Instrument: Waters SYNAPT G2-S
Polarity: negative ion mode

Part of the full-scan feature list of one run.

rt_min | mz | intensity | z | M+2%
6.91 | 333.637 | 2.1e2 | - | -
6.92 | 279.126 | 3.2e2 | - | -
6.94 | 208.961 | 3.1e2 | - | -
6.94 | 392.884 | 2.9e2 | - | -
6.94 | 460.871 | 2.1e2 | - | -
6.96 | 306.918 | 5.0e2 | - | -
6.96 | 213.015 | 2.9e2 | - | -
6.96 | 158.979 | 2.3e2 | - | -
6.96 | 246.936 | 2.2e2 | - | -
6.99 | 610.265 | 6.7e2 | - | -
6.99 | 317.951 | 4.4e2 | - | -
6.99 | 222.961 | 2.5e2 | - | -
6.99 | 544.259 | 2.2e2 | - | -
7.00 | 600.221 | 7.1e2 | - | -
7.00 | 564.258 | 3.3e2 | - | -
7.00 | 254.907 | 3.3e2 | - | -
7.00 | 176.929 | 3.1e2 | - | -
7.00 | 326.903 | 2.8e2 | - | -
7.00 | 837.540 | 2.7e2 | - | -
7.00 | 240.870 | 2.6e2 | - | -
7.02 | 478.288 | 6.1e2 | - | -
7.02 | 283.109 | 5.9e2 | - | -
7.02 | 728.849 | 2.3e2 | - | -
7.02 | 512.852 | 2.2e2 | - | -
7.02 | 162.955 | 2.1e2 | - | -
7.02 | 295.117 | 2.1e2 | - | -
7.04 | 127.113 | 2.9e2 | - | -
7.04 | 398.895 | 2.7e2 | - | -
7.06 | 171.102 | 1.3e3 | - | -
7.06 | 543.282 | 1.1e3 | - | -
7.06 | 556.296 | 9.2e2 | - | -
7.06 | 724.870 | 4.6e2 | - | -
7.06 | 209.118 | 2.6e2 | - | -
7.06 | 256.910 | 2.6e2 | - | -
7.06 | 104.954 | 2.2e2 | - | -
7.06 | 87.009 | 2.2e2 | - | -
7.06 | 254.917 | 2.1e2 | - | -
7.07 | 239.090 | 1.2e3 | - | -
7.07 | 265.875 | 6.1e2 | - | -
7.07 | 228.160 | 5.1e2 | - | -
